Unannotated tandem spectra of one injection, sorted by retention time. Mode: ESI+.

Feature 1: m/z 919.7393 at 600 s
strong (>30%): 919.738
medium (5-30%): 601.519 917.727
weak (<5%): 602.526 319.225 639.503 599.504 637.474 916.762 617.520 880.745 339.294 915.765 598.492 603.526 881.748 600.502 618.529 340.301 917.664 606.554 619.523

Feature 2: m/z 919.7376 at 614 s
strong (>30%): 919.737
weak (<5%): 602.522 917.722 637.480 601.519 617.511 597.488 619.524 639.494 319.228 599.502 603.534 638.475 600.505 184.070 261.222 880.748 262.227 265.246 598.486 640.507 339.284

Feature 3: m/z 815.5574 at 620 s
strong (>30%): 184.073 815.560
medium (5-30%): 812.618 813.619 185.077

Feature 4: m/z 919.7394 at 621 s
strong (>30%): 919.737
medium (5-30%): 917.723
weak (<5%): 637.487 601.519 319.227 602.530 619.528 617.515 598.494 599.501 603.523 639.496 880.768 305.981 640.502 261.225 600.507 320.231 597.496 879.756 618.517 623.496

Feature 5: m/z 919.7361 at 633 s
strong (>30%): 919.738
medium (5-30%): 305.980
weak (<5%): 917.724 601.519 319.223 637.476 597.486 602.522 880.765 619.522 638.480 599.500 598.492 600.503 641.511 603.531 639.511 339.289 268.000 879.740 617.509 577.519

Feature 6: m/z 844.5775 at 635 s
strong (>30%): 844.581
medium (5-30%): 142.121 605.549 577.514 621.423 175.134 679.456 601.516 603.527 389.253
weak (<5%): 447.296 143.125 117.092 602.539 563.374 606.550 505.335 575.507 579.529 215.147 564.372 622.425

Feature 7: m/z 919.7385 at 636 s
strong (>30%): 919.734
medium (5-30%): 305.981 917.722
weak (<5%): 639.495 637.481 601.517 623.499 319.224 602.521 261.220 879.746 597.487 599.495 880.744 640.490 619.523 638.483 337.271 598.482 283.996 881.738 600.510

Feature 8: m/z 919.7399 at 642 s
strong (>30%): 919.737
medium (5-30%): 639.499
weak (<5%): 917.725 305.982 319.226 601.515 623.509 879.749 640.494 597.488 637.478 917.667 598.493 602.514 600.499 262.227 880.757 339.296 599.515 243.212 283.996 624.517

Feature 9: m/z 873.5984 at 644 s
strong (>30%): 873.602
medium (5-30%): 563.376 737.506
weak (<5%): 679.457 505.339 597.484 389.256 157.104 795.556 273.192 447.289 561.362 621.407 117.090 853.577 619.389 869.728 215.145 871.628 564.389 186.125 622.430

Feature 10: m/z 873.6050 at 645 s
strong (>30%): 873.603
medium (5-30%): 597.486
weak (<5%): 505.330 447.291 621.419 157.105 117.091 186.121 795.550 679.447 564.387 563.371 737.492 603.535 115.075 135.116 339.290 215.146 622.424 291.213 389.251 313.190

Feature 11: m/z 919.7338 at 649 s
strong (>30%): 919.737
medium (5-30%): 319.226 917.717
weak (<5%): 637.484 603.530 639.501 879.738 597.495 599.513 880.752 261.222 623.515 305.981 602.533 638.486 600.501 577.512 601.518 640.498 598.485 301.213

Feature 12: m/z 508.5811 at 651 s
strong (>30%): 508.581
weak (<5%): 490.534

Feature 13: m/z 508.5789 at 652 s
strong (>30%): 508.582
weak (<5%): 505.336

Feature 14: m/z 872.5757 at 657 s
strong (>30%): 872.575
medium (5-30%): 868.690 869.715
weak (<5%): 870.613 475.287 868.736 707.454 649.416 613.481 591.362 765.490 341.195 823.528 200.125

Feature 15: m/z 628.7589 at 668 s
strong (>30%): 628.760
medium (5-30%): 117.090 505.334
weak (<5%): 447.296 389.254 380.252 626.406 438.285

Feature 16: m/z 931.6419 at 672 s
strong (>30%): 931.641
medium (5-30%): 577.525
weak (<5%): 621.419 679.458 603.544 505.341 622.430 186.123 389.251 795.538 215.150 578.527 115.075 447.291 117.087 911.615 563.380 157.100 929.661 853.597 737.484 87.043

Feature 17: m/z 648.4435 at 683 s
strong (>30%): 648.440
weak (<5%): 447.296 438.287

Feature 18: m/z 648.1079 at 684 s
strong (>30%): 648.104
weak (<5%): 409.271 389.256 505.343 447.294 496.831 554.362 583.383 409.768 468.316

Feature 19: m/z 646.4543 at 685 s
strong (>30%): 563.381 409.274 438.279 429.283 313.202 389.244 475.286 621.425 351.727 447.292 380.244 506.343 644.586

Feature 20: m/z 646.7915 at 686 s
strong (>30%): 496.325 447.296 621.416 505.335 510.315 438.286 563.373 331.215 448.300 597.387 467.312

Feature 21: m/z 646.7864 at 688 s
strong (>30%): 447.296 467.814 438.791 380.242 409.265 437.284 467.314 505.341 496.334 409.766 438.288 621.412 389.253

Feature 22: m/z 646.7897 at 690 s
strong (>30%): 467.314 507.358 380.247 447.299

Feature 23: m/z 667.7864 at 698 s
strong (>30%): 667.788
medium (5-30%): 505.338 481.304 467.307 447.293

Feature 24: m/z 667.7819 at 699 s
strong (>30%): 667.785
medium (5-30%): 389.245
weak (<5%): 621.412 447.289 496.319 438.285 505.339 651.434 496.826

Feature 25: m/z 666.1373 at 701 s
strong (>30%): 447.290 510.568 554.368 505.336 664.461

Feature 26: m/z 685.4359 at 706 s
strong (>30%): 685.434

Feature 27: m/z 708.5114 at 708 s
strong (>30%): 607.391 663.454 551.330 495.268 664.459 608.393 552.328
medium (5-30%): 496.270 609.399 439.207 665.463 440.206 553.331
weak (<5%): 708.502 497.268 552.260

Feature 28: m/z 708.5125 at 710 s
strong (>30%): 551.328 607.390 495.265 663.456 552.332 608.393 664.455
medium (5-30%): 496.265 439.202 665.456 609.406 495.190 497.278
weak (<5%): 708.516

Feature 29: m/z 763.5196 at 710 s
strong (>30%): 184.073
medium (5-30%): 101.070 185.078

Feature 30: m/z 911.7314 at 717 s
strong (>30%): 823.643 911.734 824.646 894.726 893.718
medium (5-30%): 825.647 658.508 771.601 335.217 742.607 577.519 317.209 822.634 895.744 795.649 909.736 599.499 794.652 741.610 637.484 909.610 655.499

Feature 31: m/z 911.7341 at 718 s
strong (>30%): 823.646 911.736 824.650 893.726
medium (5-30%): 894.725 335.220 825.660 909.722 579.535 822.645 541.378 795.655 895.727 616.499 771.632 811.646 741.599

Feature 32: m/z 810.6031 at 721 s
strong (>30%): 810.597 146.981 751.523 627.534 184.074 605.553
medium (5-30%): 752.527 628.536 606.553 753.534 467.251 86.097 533.429 164.994 629.544
weak (<5%): 267.270 607.554 185.079

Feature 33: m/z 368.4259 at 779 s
strong (>30%): 368.425 324.326
medium (5-30%): 325.328

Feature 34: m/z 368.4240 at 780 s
strong (>30%): 368.426 324.326
medium (5-30%): 325.328

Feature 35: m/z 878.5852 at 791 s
strong (>30%): 605.551 810.601 606.554
medium (5-30%): 811.605 751.533 146.983 603.533 627.534 752.524 504.346
weak (<5%): 341.302 607.555 812.612 628.539 619.528 621.537 293.978 604.549 267.268 265.256 601.513 813.614

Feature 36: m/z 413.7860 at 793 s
strong (>30%): 339.222 357.233
medium (5-30%): 359.245 340.224 341.238 163.014 125.000 321.209 184.073 358.238 86.097 181.025
weak (<5%): 360.249 342.239 198.967 339.164 322.213 162.945 343.211 323.223 337.205 104.107

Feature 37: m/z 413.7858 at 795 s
strong (>30%): 339.221 357.230
medium (5-30%): 359.246 341.235 340.223 321.210 163.017 125.000 86.097 360.252 184.073 358.237 181.027
weak (<5%): 342.240 216.979 323.228 258.043 322.215 337.204 162.949 198.969 136.931

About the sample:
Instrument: maXis
Run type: blank
Method: C18 RP-UHPLC positive maXis
Study: GFOP - Food - Plate16 fruit/veg
Keywords: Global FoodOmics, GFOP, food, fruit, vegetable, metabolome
